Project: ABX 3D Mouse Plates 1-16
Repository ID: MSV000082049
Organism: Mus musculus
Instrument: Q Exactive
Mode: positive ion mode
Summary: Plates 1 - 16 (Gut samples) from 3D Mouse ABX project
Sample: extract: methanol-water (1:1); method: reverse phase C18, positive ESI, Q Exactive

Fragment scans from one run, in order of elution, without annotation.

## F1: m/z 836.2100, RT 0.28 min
| Ion m/z | relative abundance |
| ----- | ----- |
| 54.9479 | 3.6 |
| 169.9859 | 71.7 |
| 179.9833 | 5.4 |
| 185.9598 | 100.0 |
| 255.9639 | 4.8 |
| 263.9032 | 4.6 |
| 285.0295 | 5.7 |
| 332.9562 | 32.3 |
| 593.7665 | 6.2 |
| 689.2097 | 31.2 |
| 735.4034 | 5.0 |

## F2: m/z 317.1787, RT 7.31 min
| Ion m/z | relative abundance |
| ----- | ----- |
| 56.9650 | 3.6 |
| 60.9669 | 2.8 |
| 115.9641 | 30.6 |
| 117.9596 | 30.4 |
| 133.9745 | 17.3 |
| 135.9702 | 13.8 |
| 160.1566 | 3.3 |
| 201.1103 | 3.5 |
| 215.1254 | 3.9 |
| 229.0763 | 4.1 |
| 273.2897 | 3.8 |
| 287.7531 | 3.4 |
| 317.1792 | 100.0 |

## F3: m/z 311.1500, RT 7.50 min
| Ion m/z | relative abundance |
| ----- | ----- |
| 69.0702 | 2.3 |
| 92.9608 | 2.6 |
| 116.9848 | 4.1 |
| 130.8844 | 2.1 |
| 131.0004 | 32.5 |
| 140.9848 | 9.8 |
| 143.0001 | 17.6 |
| 144.9736 | 2.2 |
| 145.0157 | 5.3 |
| 153.0212 | 4.9 |
| 155.0000 | 4.4 |
| 155.0361 | 2.6 |
| 157.0162 | 16.3 |
| 161.0107 | 3.3 |
| 167.0364 | 5.2 |
| 169.0152 | 3.2 |
| 170.9953 | 14.1 |
| 171.0319 | 13.5 |
| 174.9901 | 52.8 |
| 181.0527 | 17.0 |
| 183.0308 | 3.9 |
| 185.0109 | 42.2 |
| 185.0465 | 3.5 |
| 189.0059 | 100.0 |
| 190.0092 | 2.8 |
| 191.0011 | 4.5 |
| 195.0682 | 10.5 |
| 199.0261 | 24.6 |
| 203.0210 | 41.2 |
| 207.0687 | 2.8 |
| 209.0837 | 10.5 |
| 213.0423 | 9.3 |
| 217.0369 | 8.8 |
| 220.0912 | 2.6 |
| 239.0584 | 3.2 |
| 309.1358 | 9.6 |

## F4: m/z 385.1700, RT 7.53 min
| Ion m/z | relative abundance |
| ----- | ----- |
| 131.0003 | 16.8 |
| 140.9848 | 33.0 |
| 143.0002 | 19.0 |
| 153.9930 | 14.3 |
| 155.0005 | 14.8 |
| 157.0158 | 13.3 |
| 167.0000 | 14.4 |
| 169.0159 | 12.1 |
| 170.9950 | 20.1 |
| 174.9903 | 35.5 |
| 177.0213 | 10.0 |
| 181.0159 | 11.2 |
| 183.0318 | 12.1 |
| 185.0111 | 19.8 |
| 186.9904 | 15.0 |
| 189.0059 | 100.0 |
| 190.9999 | 10.0 |
| 197.0112 | 16.3 |
| 199.0264 | 8.8 |
| 201.0055 | 11.7 |
| 203.0212 | 16.4 |
| 205.0160 | 11.2 |
| 205.0523 | 9.4 |
| 207.0320 | 8.5 |
| 209.0108 | 20.1 |
| 211.0269 | 21.8 |
| 213.0059 | 10.5 |
| 215.0198 | 18.2 |
| 217.0529 | 8.5 |
| 223.0267 | 15.3 |
| 235.0269 | 9.7 |
| 237.0419 | 10.3 |
| 249.0423 | 9.5 |
| 251.0583 | 9.6 |
| 285.1148 | 8.7 |
| 385.1677 | 88.3 |

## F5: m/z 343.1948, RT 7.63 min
| Ion m/z | relative abundance |
| ----- | ----- |
| 56.9652 | 12.1 |
| 77.0361 | 1.8 |
| 184.0747 | 3.1 |
| 259.9868 | 2.1 |
| 343.1952 | 100.0 |

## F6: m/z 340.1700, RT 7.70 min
| Ion m/z | relative abundance |
| ----- | ----- |
| 132.9957 | 16.7 |
| 142.9799 | 14.4 |
| 144.9956 | 15.6 |
| 155.0164 | 9.3 |
| 156.9961 | 11.3 |
| 159.0112 | 13.4 |
| 167.0165 | 8.2 |
| 169.0326 | 16.4 |
| 171.0116 | 18.9 |
| 172.9907 | 22.9 |
| 173.0273 | 12.3 |
| 176.9855 | 52.2 |
| 177.9876 | 6.3 |
| 181.0316 | 10.4 |
| 183.0475 | 11.6 |
| 184.9905 | 7.7 |
| 185.0269 | 14.7 |
| 187.0062 | 30.3 |
| 191.0011 | 100.0 |
| 192.0039 | 12.2 |
| 192.9984 | 10.5 |
| 195.0477 | 6.7 |
| 201.0219 | 16.7 |
| 203.0011 | 15.0 |
| 205.0168 | 30.7 |
| 206.0194 | 6.6 |
| 211.0067 | 7.3 |
| 213.0209 | 10.2 |
| 217.0165 | 11.2 |
| 227.0377 | 30.4 |
| 228.0437 | 11.5 |
| 231.0323 | 9.7 |
| 241.0532 | 21.6 |
| 255.0691 | 6.3 |
| 337.1478 | 14.5 |
| 340.1662 | 13.2 |

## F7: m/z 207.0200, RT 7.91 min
| Ion m/z | relative abundance |
| ----- | ----- |
| 115.9642 | 100.0 |
| 116.9723 | 5.3 |
| 133.9747 | 37.3 |
| 156.9905 | 4.0 |
| 165.9915 | 6.5 |
| 184.0018 | 11.6 |

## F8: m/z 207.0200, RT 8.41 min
| Ion m/z | relative abundance |
| ----- | ----- |
| 115.9641 | 100.0 |
| 116.9723 | 5.3 |
| 133.9747 | 37.9 |
| 156.9905 | 3.0 |
| 165.9914 | 6.3 |
| 184.0014 | 10.0 |

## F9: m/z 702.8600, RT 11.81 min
| Ion m/z | relative abundance |
| ----- | ----- |
| 90.9768 | 46.5 |
| 93.0896 | 3.4 |
| 158.9643 | 42.1 |
| 184.0738 | 25.5 |
| 226.9520 | 100.0 |
| 287.8678 | 3.5 |
| 362.9257 | 6.4 |
